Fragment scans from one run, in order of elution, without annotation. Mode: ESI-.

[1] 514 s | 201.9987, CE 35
idx	peak_mz	I(rel)
1	53.543	53
2	58.907	48
3	66.355	48
4	71.322	54
5	79.186	54
6	81.774	48
7	83.143	52
8	99.925	180
9	116.928	999
10	178.287	106
11	178.297	232

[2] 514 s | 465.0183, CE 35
idx	peak_mz	I(rel)
1	252.989	650
2	272.995	627
3	280.983	744
4	290.985	607
5	300.990	970
6	318.980	464
7	320.996	999
8	324.989	446
9	336.990	372
10	340.981	398
11	341.003	679
12	344.996	377
13	361.008	419
14	364.983	594
15	384.989	364
16	404.976	399
17	404.998	389
18	424.984	506

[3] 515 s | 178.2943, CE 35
idx	peak_mz	I(rel)
1	68.995	234
2	81.994	200
3	84.873	196
4	92.995	999
5	100.964	205
6	111.005	259
7	158.987	398

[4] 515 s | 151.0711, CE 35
idx	peak_mz	I(rel)
1	56.083	27
2	86.051	396
3	88.067	999
4	103.000	32
5	106.077	961
6	109.040	36
7	130.995	46
8	151.070	369

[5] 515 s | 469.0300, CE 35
idx	peak_mz	I(rel)
1	264.989	682
2	266.986	206
3	278.986	285
4	284.995	952
5	300.990	228
6	302.986	189
7	305.001	999
8	320.996	250
9	325.008	838
10	340.983	369
11	345.014	354
12	348.990	311
13	368.977	363
14	368.997	308
15	388.983	436
16	389.004	287
17	408.990	311
18	429.016	194

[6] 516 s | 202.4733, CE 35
idx	peak_mz	I(rel)
1	59.990	71
2	60.911	77
3	64.097	79
4	99.069	74
5	99.925	127
6	116.928	999
7	116.995	840
8	117.928	134
9	121.867	72
10	132.990	108
11	134.051	76
12	154.992	209
13	182.987	410
14	183.199	77

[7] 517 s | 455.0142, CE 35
idx	peak_mz	I(rel)
1	240.989	102
2	278.986	96
3	290.985	999
4	306.999	91
5	310.992	626
6	326.985	244
7	328.983	297
8	330.998	477
9	346.992	158
10	351.005	182
11	354.980	339
12	374.986	412
13	394.972	145
14	394.993	265
15	414.976	93
16	414.999	242
17	435.006	191
18	455.012	186

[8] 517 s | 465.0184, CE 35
idx	peak_mz	I(rel)
1	252.989	418
2	272.995	418
3	280.983	551
4	290.985	260
5	300.990	999
6	318.980	280
7	320.996	709
8	324.990	289
9	340.982	307
10	341.002	469
11	361.009	223
12	364.982	315
13	365.002	270
14	376.982	218
15	384.989	274
16	404.976	303
17	425.005	236
18	444.990	253

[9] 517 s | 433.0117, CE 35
idx	peak_mz	I(rel)
1	240.989	757
2	268.983	797
3	284.996	291
4	288.990	999
5	304.983	353
6	306.980	412
7	308.996	559
8	312.990	396
9	324.990	304
10	328.982	327
11	329.002	356
12	332.995	477
13	352.983	886
14	353.003	298
15	372.989	610
16	392.977	359
17	392.997	338
18	412.983	321

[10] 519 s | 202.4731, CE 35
idx	peak_mz	I(rel)
1	85.093	72
2	99.926	101
3	108.990	73
4	116.928	999
5	116.995	742
6	117.928	221
7	154.992	243
8	182.987	538

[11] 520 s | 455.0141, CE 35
idx	peak_mz	I(rel)
1	240.989	81
2	290.985	999
3	307.000	73
4	310.992	589
5	326.986	189
6	328.982	187
7	330.998	428
8	346.992	105
9	351.005	187
10	354.980	250
11	355.000	76
12	374.986	313
13	394.972	108
14	394.993	152
15	414.980	158
16	415.003	92
17	435.005	168
18	455.013	140

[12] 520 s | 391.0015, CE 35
idx	peak_mz	I(rel)
1	216.989	155
2	254.985	269
3	264.988	147
4	266.985	999
5	286.992	524
6	290.986	199
7	291.005	98
8	302.985	384
9	304.982	376
10	306.998	149
11	310.993	141
12	322.992	139
13	330.980	387
14	331.000	115
15	350.986	482
16	370.973	166
17	370.993	281
18	390.999	370

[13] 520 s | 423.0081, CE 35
idx	peak_mz	I(rel)
1	228.989	70
2	248.994	79
3	266.986	125
4	278.985	999
5	298.992	730
6	302.986	77
7	314.986	207
8	316.983	134
9	318.998	317
10	322.994	72
11	342.980	277
12	343.000	88
13	354.979	65
14	362.987	275
15	382.993	217
16	402.977	91
17	402.999	135
18	423.006	199

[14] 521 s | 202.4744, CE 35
idx	peak_mz	I(rel)
1	99.925	243
2	116.928	999
3	116.995	710
4	117.928	160
5	154.992	274
6	156.018	84
7	166.179	75
8	182.987	341

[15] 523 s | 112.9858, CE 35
idx	peak_mz	I(rel)
1	68.995	999
2	112.985	30

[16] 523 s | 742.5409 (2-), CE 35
idx	peak_mz	I(rel)
1	168.043	30
2	224.069	22
3	255.232	344
4	279.232	999
5	281.248	93
6	480.309	34
7	742.538	747

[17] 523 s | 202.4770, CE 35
idx	peak_mz	I(rel)
1	53.056	78
2	65.054	90
3	68.905	88
4	86.092	92
5	90.010	82
6	93.125	79
7	97.024	98
8	99.926	179
9	116.928	999
10	116.995	908
11	117.928	162
12	154.992	197
13	182.987	437

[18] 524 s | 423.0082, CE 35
idx	peak_mz	I(rel)
1	248.995	106
2	266.986	105
3	274.993	89
4	278.985	999
5	298.992	752
6	314.986	209
7	316.983	126
8	318.998	325
9	322.993	59
10	334.992	68
11	339.005	103
12	342.980	246
13	343.000	57
14	362.987	245
15	382.993	177
16	383.016	53
17	402.999	127
18	423.007	114

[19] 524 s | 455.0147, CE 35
idx	peak_mz	I(rel)
1	240.989	77
2	290.985	999
3	307.000	88
4	308.996	85
5	310.992	577
6	326.986	260
7	328.983	155
8	330.998	496
9	334.994	93
10	346.992	99
11	351.005	144
12	354.981	215
13	374.986	295
14	394.993	220
15	414.979	161
16	415.001	138
17	435.006	136
18	455.012	139

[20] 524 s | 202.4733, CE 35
idx	peak_mz	I(rel)
1	78.906	84
2	99.926	214
3	116.928	999
4	116.995	923
5	117.928	251
6	154.992	321
7	182.987	450

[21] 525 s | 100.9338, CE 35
idx	peak_mz	I(rel)
1	57.034	31
2	83.930	424
3	86.030	9
4	100.933	999

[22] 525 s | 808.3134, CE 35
idx	peak_mz	I(rel)
1	112.985	452
2	116.928	394
3	125.052	325
4	189.963	422
5	234.883	428
6	256.234	437
7	281.248	542
8	395.424	500
9	463.060	450
10	565.793	478
11	607.049	515
12	747.562	999

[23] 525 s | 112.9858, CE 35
idx	peak_mz	I(rel)
1	68.995	999
2	112.985	29

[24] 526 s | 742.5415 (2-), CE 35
idx	peak_mz	I(rel)
1	168.043	31
2	178.287	23
3	178.298	23
4	224.069	23
5	255.232	374
6	279.232	999
7	281.248	86
8	480.309	30
9	742.538	669

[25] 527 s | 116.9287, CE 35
idx	peak_mz	I(rel)
1	99.925	999
2	116.928	855

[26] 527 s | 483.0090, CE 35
idx	peak_mz	I(rel)
1	252.989	264
2	258.998	343
3	279.004	674
4	290.985	847
5	299.011	607
6	318.980	999
7	319.017	442
8	326.985	237
9	338.987	913
10	339.024	343
11	342.980	243
12	356.977	253
13	358.993	684
14	362.986	390
15	378.999	337
16	382.992	331
17	402.979	460
18	422.987	289

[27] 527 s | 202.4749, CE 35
idx	peak_mz	I(rel)
1	63.050	92
2	65.067	80
3	99.925	205
4	100.926	81
5	116.928	999
6	116.995	910
7	117.928	170
8	118.946	81
9	154.992	233
10	165.906	104
11	182.987	585
12	186.848	84
13	191.920	93

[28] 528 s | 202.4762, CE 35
idx	peak_mz	I(rel)
1	92.995	75
2	99.925	107
3	106.088	77
4	116.928	999
5	116.995	817
6	117.928	123
7	119.011	96
8	154.992	318
9	161.924	74
10	165.090	93
11	182.987	468

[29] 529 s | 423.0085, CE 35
idx	peak_mz	I(rel)
1	248.995	75
2	266.986	97
3	278.985	999
4	298.992	789
5	302.987	63
6	314.986	202
7	316.983	77
8	318.998	360
9	322.993	75
10	334.993	60
11	339.005	102
12	342.980	230
13	343.000	67
14	362.987	222
15	382.970	60
16	382.993	218
17	402.999	163
18	423.006	148

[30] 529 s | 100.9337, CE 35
idx	peak_mz	I(rel)
1	57.034	16
2	83.930	421
3	100.933	999

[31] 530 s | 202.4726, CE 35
idx	peak_mz	I(rel)
1	57.055	75
2	78.900	75
3	99.926	196
4	116.928	999
5	116.995	897
6	117.928	108
7	132.990	87
8	154.992	347
9	182.987	519

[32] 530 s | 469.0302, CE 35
idx	peak_mz	I(rel)
1	264.988	533
2	266.985	164
3	278.985	273
4	284.995	817
5	305.001	999
6	316.982	160
7	320.995	167
8	325.007	570
9	340.982	198
10	344.976	274
11	345.014	291
12	348.991	206
13	364.982	241
14	365.020	142
15	368.977	176
16	368.997	155
17	388.982	353
18	408.989	271

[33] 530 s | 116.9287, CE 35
idx	peak_mz	I(rel)
1	99.925	999
2	116.928	890

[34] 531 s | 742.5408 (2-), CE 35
idx	peak_mz	I(rel)
1	168.043	27
2	255.232	365
3	279.232	999
4	281.248	91
5	480.309	31
6	742.538	677

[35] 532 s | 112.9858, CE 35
idx	peak_mz	I(rel)
1	68.995	999
2	112.985	35

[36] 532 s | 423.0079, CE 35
idx	peak_mz	I(rel)
1	248.995	98
2	266.986	81
3	278.985	999
4	294.999	68
5	298.992	819
6	302.987	89
7	314.986	199
8	316.983	67
9	318.998	295
10	322.994	71
11	334.993	67
12	339.004	97
13	342.980	328
14	362.987	254
15	382.993	195
16	402.977	83
17	403.000	113
18	423.006	144

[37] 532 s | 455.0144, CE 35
idx	peak_mz	I(rel)
1	240.989	75
2	262.993	51
3	290.985	999
4	308.996	58
5	310.992	682
6	326.986	114
7	328.982	138
8	330.998	541
9	334.994	65
10	346.992	104
11	351.005	151
12	354.981	151
13	374.986	247
14	394.993	163
15	414.979	109
16	415.001	105
17	434.982	54
18	455.013	135

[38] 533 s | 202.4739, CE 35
idx	peak_mz	I(rel)
1	98.088	85
2	99.925	226
3	116.928	999
4	116.995	788
5	117.928	134
6	126.113	102
7	154.992	267
8	182.987	483
9	183.006	90

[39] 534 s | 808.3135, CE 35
idx	peak_mz	I(rel)
1	98.114	304
2	102.994	366
3	105.133	337
4	119.114	448
5	120.073	386
6	128.916	446
7	133.028	412
8	140.903	462
9	255.234	836
10	256.236	867
11	263.084	520
12	281.248	999
13	312.319	627
14	346.203	631
15	680.153	594

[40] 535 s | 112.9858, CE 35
idx	peak_mz	I(rel)
1	68.995	999
2	112.985	38

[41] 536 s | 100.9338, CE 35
idx	peak_mz	I(rel)
1	57.034	19
2	83.931	394
3	100.933	999

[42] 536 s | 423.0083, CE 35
idx	peak_mz	I(rel)
1	228.988	57
2	248.995	126
3	264.990	59
4	278.985	999
5	298.992	786
6	302.987	100
7	314.986	219
8	316.982	70
9	318.998	348
10	322.994	72
11	334.993	95
12	339.005	99
13	342.980	230
14	343.000	74
15	362.987	192
16	382.992	212
17	402.999	149
18	423.007	143

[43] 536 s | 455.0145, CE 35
idx	peak_mz	I(rel)
1	240.989	65
2	288.990	74
3	290.985	999
4	304.984	59
5	310.992	658
6	326.985	112
7	328.983	102
8	330.998	411
9	346.992	80
10	351.005	119
11	354.981	133
12	371.011	59
13	374.986	187
14	394.993	105
15	414.979	127
16	415.002	98
17	435.006	115
18	455.013	93

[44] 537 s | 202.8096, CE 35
idx	peak_mz	I(rel)
1	55.035	90
2	69.992	115
3	104.995	116
4	113.092	103
5	116.995	999
6	117.928	141
7	137.852	93
8	140.821	128
9	154.993	320
10	182.987	618
11	183.006	115

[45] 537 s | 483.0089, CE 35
idx	peak_mz	I(rel)
1	252.989	309
2	258.998	185
3	279.004	482
4	290.986	774
5	299.011	634
6	310.992	279
7	314.987	209
8	318.981	999
9	319.017	469
10	328.983	174
11	338.987	825
12	339.024	233
13	358.993	580
14	362.986	195
15	378.999	424
16	382.992	227
17	402.980	372
18	422.987	304

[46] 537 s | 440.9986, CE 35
idx	peak_mz	I(rel)
1	266.986	385
2	272.995	74
3	292.983	111
4	314.986	146
5	316.983	999
6	320.997	81
7	332.997	80
8	336.989	391
9	340.983	105
10	341.002	104
11	352.983	139
12	356.996	146
13	360.991	144
14	380.977	240
15	400.983	200
16	401.007	68
17	420.990	153
18	440.996	199

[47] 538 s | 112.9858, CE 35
idx	peak_mz	I(rel)
1	68.995	999
2	112.985	32

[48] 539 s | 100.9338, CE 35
idx	peak_mz	I(rel)
1	57.034	20
2	83.931	386
3	100.933	999

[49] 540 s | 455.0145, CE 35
idx	peak_mz	I(rel)
1	240.989	80
2	290.985	999
3	304.983	67
4	306.999	68
5	310.992	630
6	326.986	91
7	328.983	59
8	330.979	66
9	330.998	501
10	334.994	72
11	346.992	91
12	351.005	180
13	354.980	157
14	374.986	159
15	394.994	145
16	414.979	92
17	415.003	68
18	455.016	111

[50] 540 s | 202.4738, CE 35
idx	peak_mz	I(rel)
1	59.013	117
2	86.911	91
3	99.925	197
4	100.933	137
5	116.928	999
6	116.995	862
7	117.928	230
8	154.992	256
9	159.890	91
10	163.001	138
11	182.987	458

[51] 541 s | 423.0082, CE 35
idx	peak_mz	I(rel)
1	228.988	77
2	266.987	95
3	274.993	62
4	278.985	999
5	298.992	714
6	302.987	90
7	303.005	62
8	314.986	211
9	316.982	93
10	318.998	288
11	334.993	72
12	339.005	110
13	342.981	238
14	343.000	112
15	362.986	210
16	382.993	238
17	402.999	137
18	423.006	148

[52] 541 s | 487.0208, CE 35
idx	peak_mz	I(rel)
1	252.990	65
2	272.995	113
3	279.004	64
4	302.986	865
5	322.992	999
6	338.986	116
7	340.983	92
8	342.977	80
9	342.998	652
10	358.993	72
11	363.005	325
12	366.980	88
13	383.010	91
14	386.987	188
15	406.994	131
16	426.976	68
17	427.003	106
18	446.983	107

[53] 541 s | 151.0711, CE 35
idx	peak_mz	I(rel)
1	86.051	281
2	88.067	999
3	90.999	40
4	106.077	850
5	111.005	49
6	151.070	409

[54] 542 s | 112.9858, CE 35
idx	peak_mz	I(rel)
1	68.995	999
2	112.985	33

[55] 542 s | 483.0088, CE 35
idx	peak_mz	I(rel)
1	252.988	244
2	258.998	223
3	266.985	231
4	272.995	287
5	279.004	622
6	290.985	959
7	299.010	410
8	310.992	340
9	314.985	228
10	318.980	999
11	319.017	283
12	338.986	822
13	339.023	228
14	358.992	609
15	378.999	307
16	402.980	289
17	422.986	224
18	483.007	384

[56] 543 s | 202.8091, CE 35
idx	peak_mz	I(rel)
1	54.049	98
2	100.933	141
3	111.056	92
4	116.995	999
5	117.928	181
6	132.990	135
7	154.992	241
8	182.987	587

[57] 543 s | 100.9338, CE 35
idx	peak_mz	I(rel)
1	57.034	16
2	83.931	424
3	100.933	999

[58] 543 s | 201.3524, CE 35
idx	peak_mz	I(rel)
1	56.923	71
2	61.089	80
3	68.971	74
4	78.048	76
5	99.925	387
6	104.995	83
7	116.928	999
8	123.852	67
9	132.990	158
10	148.938	70
11	160.985	123
12	161.002	127
13	180.991	152

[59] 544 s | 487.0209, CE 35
idx	peak_mz	I(rel)
1	252.989	54
2	290.986	80
3	302.985	807
4	316.982	114
5	322.991	999
6	338.985	89
7	340.982	128
8	342.998	541
9	358.993	56
10	363.004	315
11	366.977	82
12	380.974	63
13	383.009	62
14	386.987	183
15	406.993	150
16	426.977	140
17	447.007	76
18	487.019	80

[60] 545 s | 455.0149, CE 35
idx	peak_mz	I(rel)
1	240.989	76
2	260.995	56
3	281.000	50
4	290.985	999
5	302.986	57
6	310.992	619
7	326.986	121
8	328.983	86
9	330.998	520
10	334.974	50
11	346.992	88
12	351.004	187
13	354.981	133
14	374.987	217
15	394.993	152
16	415.000	74
17	435.009	62
18	455.015	107

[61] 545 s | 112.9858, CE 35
idx	peak_mz	I(rel)
1	68.995	999
2	112.985	31

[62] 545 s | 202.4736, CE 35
idx	peak_mz	I(rel)
1	59.917	75
2	60.901	102
3	99.925	155
4	116.928	914
5	116.995	999
6	117.928	129
7	119.011	132
8	150.849	82
9	154.992	320
10	182.987	522

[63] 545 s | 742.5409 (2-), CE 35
idx	peak_mz	I(rel)
1	149.626	23
2	168.042	27
3	224.069	27
4	255.232	348
5	279.232	999
6	281.248	106
7	480.309	27
8	742.538	633

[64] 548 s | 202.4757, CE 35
idx	peak_mz	I(rel)
1	58.916	89
2	99.925	169
3	100.933	99
4	110.894	115
5	116.928	804
6	116.995	999
7	117.928	104
8	132.990	151
9	144.167	109
10	154.992	350
11	158.832	87
12	158.987	86
13	182.987	434

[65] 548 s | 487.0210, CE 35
idx	peak_mz	I(rel)
1	252.989	68
2	266.986	88
3	294.999	65
4	302.986	881
5	316.983	110
6	320.996	78
7	322.992	999
8	338.985	89
9	340.983	105
10	342.977	62
11	342.998	569
12	358.993	75
13	363.004	367
14	366.979	105
15	383.011	108
16	386.987	193
17	406.994	139
18	426.977	90

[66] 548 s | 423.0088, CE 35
idx	peak_mz	I(rel)
1	248.995	73
2	266.985	114
3	274.992	102
4	278.985	999
5	298.991	853
6	302.986	101
7	314.986	266
8	317.002	71
9	318.998	349
10	322.993	76
11	334.993	83
12	339.004	114
13	342.980	249
14	362.986	322
15	363.008	94
16	382.993	234
17	402.979	155
18	423.008	77

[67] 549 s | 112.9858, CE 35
idx	peak_mz	I(rel)
1	68.995	999
2	112.985	28

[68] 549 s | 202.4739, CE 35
idx	peak_mz	I(rel)
1	92.995	89
2	99.005	91
3	99.925	118
4	105.929	82
5	116.928	636
6	116.995	999
7	117.928	112
8	132.990	131
9	149.881	86
10	154.992	325
11	165.054	91
12	182.987	482

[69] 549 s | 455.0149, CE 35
idx	peak_mz	I(rel)
1	240.989	145
2	268.984	62
3	286.993	57
4	288.989	75
5	290.985	999
6	310.992	649
7	326.986	184
8	328.982	77
9	330.998	567
10	334.975	68
11	334.995	88
12	351.005	158
13	354.980	102
14	374.986	132
15	394.992	117
16	414.977	104
17	415.001	114
18	455.014	74

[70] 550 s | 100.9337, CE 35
idx	peak_mz	I(rel)
1	57.034	9
2	83.931	399
3	100.933	999

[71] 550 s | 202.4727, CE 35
idx	peak_mz	I(rel)
1	68.998	83
2	99.925	198
3	100.926	118
4	100.933	90
5	116.928	817
6	116.995	999
7	154.992	357
8	182.987	551

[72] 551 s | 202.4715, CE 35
idx	peak_mz	I(rel)
1	99.925	209
2	100.933	190
3	116.928	934
4	116.995	999
5	121.988	113
6	154.992	353
7	182.987	721

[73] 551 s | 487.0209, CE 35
idx	peak_mz	I(rel)
1	242.987	56
2	266.985	72
3	272.995	84
4	293.002	82
5	302.986	868
6	314.987	57
7	320.996	80
8	322.992	999
9	338.985	111
10	341.004	67
11	342.998	573
12	363.004	405
13	366.979	72
14	386.987	152
15	406.995	72
16	426.975	80
17	427.003	62
18	487.019	67

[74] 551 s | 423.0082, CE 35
idx	peak_mz	I(rel)
1	248.995	143
2	256.984	89
3	278.985	999
4	294.981	70
5	298.992	843
6	302.987	127
7	314.985	139
8	316.982	95
9	318.998	333
10	322.994	102
11	339.005	156
12	342.980	256
13	343.000	96
14	362.987	194
15	382.993	180
16	402.974	72
17	402.999	182
18	423.006	164

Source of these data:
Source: Homo sapiens
MS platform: Thermo Orbitrap Fusion Lumos Tribrid
Clinical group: leukemia
Method: reversed-phase negative mode
Material: pre-infusion CD19 CAR-T cells
Run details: sample source: CAR-T cells; outcome: Long term responders
Project: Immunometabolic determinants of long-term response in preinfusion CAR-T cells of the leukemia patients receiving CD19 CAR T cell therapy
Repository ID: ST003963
